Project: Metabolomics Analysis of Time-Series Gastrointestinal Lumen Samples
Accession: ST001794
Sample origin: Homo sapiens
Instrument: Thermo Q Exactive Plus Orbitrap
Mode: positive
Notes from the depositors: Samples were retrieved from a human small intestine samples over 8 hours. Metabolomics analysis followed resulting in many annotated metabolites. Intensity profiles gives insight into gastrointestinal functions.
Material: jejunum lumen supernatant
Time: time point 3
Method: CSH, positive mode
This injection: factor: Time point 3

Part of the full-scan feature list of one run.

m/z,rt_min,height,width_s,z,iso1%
481.3154,2.48,1.0e5,3,-,-
385.3804,2.49,4.7e5,4,1,23
198.1774,2.49,2.3e5,9,-,-
278.8943,2.49,2.1e5,16,-,-
552.4049,2.49,1.4e5,4,-,-
252.0467,2.49,1.1e5,8,-,-
225.2101,2.49,1.1e5,7,-,-
288.9231,2.50,5.4e5,16,1,4
356.9107,2.51,2.3e5,16,-,-
214.0351,2.51,5.0e5,6,-,-
226.9522,2.51,4.1e5,16,-,-
393.3215,2.51,3.0e5,4,1,25
220.9352,2.52,3.0e5,16,-,-
138.0919,2.52,1.0e5,14,-,-
508.3782,2.53,1.9e5,6,1,33
362.9276,2.53,1.1e5,13,-,-
424.8983,2.53,1.1e5,11,-,-
173.0791,2.53,1.0e5,3,-,-
353.2676,2.54,2.5e5,3,-,-
398.8989,2.54,1.0e5,9,-,-
571.1594,2.56,1.8e5,5,-,-
595.3776,2.56,1.6e5,3,-,-
538.3886,2.56,1.6e5,6,1,22
388.3435,2.56,1.2e5,3,-,-
135.1021,2.57,5.8e5,7,-,-
503.1713,2.57,2.3e5,5,-,-
573.3954,2.57,1.4e5,2,-,-
441.2004,2.57,5.7e5,4,1,27
431.1716,2.57,2.4e5,4,-,-
359.3283,2.57,1.0e5,4,-,-
367.1954,2.58,4.4e5,4,1,24
351.2307,2.58,3.0e5,2,1,32
723.4367,2.58,3.0e5,3,1,50
717.4195,2.58,2.1e5,3,1,52
140.0688,2.58,1.9e5,3,-,-
368.3172,2.58,1.4e5,4,-,-
454.3908,2.58,1.1e5,4,1,26
425.1545,2.58,1.1e5,3,-,-
396.3488,2.58,1.1e5,7,-,-
302.1416,2.58,1.1e5,6,-,-
785.4065,2.58,1.0e5,3,1,68
236.1685,2.59,6.0e5,4,1,13
435.1834,2.59,4.4e5,4,1,28
701.4543,2.59,3.2e5,2,1,41
546.3553,2.59,2.6e5,3,1,34
518.3237,2.59,2.4e5,2,-,-
320.2574,2.59,1.2e5,4,-,-
404.2965,2.60,2.5e5,3,1,27
509.1883,2.60,2.3e5,4,1,38
428.3176,2.60,2.2e5,3,1,30
532.3757,2.60,1.9e5,3,1,35
510.3937,2.61,6.2e5,3,1,35
682.3663,2.61,2.2e5,3,-,-
544.4228,2.61,2.1e5,9,1,31
499.1594,2.61,1.6e5,4,-,-
473.3757,2.61,1.3e5,3,-,-
488.3130,2.61,1.2e5,3,1,19
577.1758,2.61,1.2e5,2,-,-
654.3346,2.61,1.1e5,3,-,-
510.2956,2.61,1.1e5,2,-,-
241.1744,2.61,1.0e5,5,-,-
139.1235,2.61,5.1e5,27,-,-
500.3965,2.61,5.0e5,9,1,32
399.3958,2.61,2.4e5,3,1,29
354.3379,2.61,2.4e5,3,-,-
336.2909,2.61,1.9e5,3,-,-
457.3736,2.61,1.9e5,12,-,-
484.4014,2.61,1.6e5,12,-,-
376.3199,2.61,1.2e5,3,-,-
159.0271,2.62,1.1e5,14,-,-
135.1021,2.63,6.4e5,3,-,-
214.0356,2.63,4.1e5,3,-,-
214.0678,2.63,1.2e5,11,-,-
456.3700,2.64,7.1e5,12,-,-
220.9352,2.64,2.7e5,6,-,-
278.8944,2.64,1.8e5,6,-,-
412.3436,2.65,6.8e5,12,1,29
440.3749,2.65,2.6e5,11,1,38
358.3691,2.65,9.9e4,3,-,-
288.9232,2.66,4.7e5,6,-,-
198.1773,2.66,2.4e5,8,-,-
362.9276,2.66,1.4e5,4,-,-
439.3157,2.66,1.3e5,2,-,-
356.9107,2.67,2.1e5,6,-,-
270.2803,2.67,1.0e5,2,-,-
346.8822,2.67,1.0e5,5,-,-
198.1784,2.67,1.6e5,2,-,-
695.3946,2.68,4.3e5,3,1,44
430.3907,2.68,2.3e5,4,1,29
424.8983,2.68,1.0e5,5,-,-
702.4970,2.69,5.2e5,4,1,46
468.3467,2.69,1.7e5,3,-,-
226.9522,2.70,4.1e5,7,-,-
538.3888,2.70,3.1e5,5,-,-
142.9967,2.70,2.0e5,29,-,-
413.2678,2.70,1.9e5,7,-,-
716.5552,2.70,1.4e5,2,-,-
369.2417,2.70,1.3e5,4,-,-
331.2858,2.70,1.3e5,3,-,-
196.1620,2.71,1.6e5,32,-,-
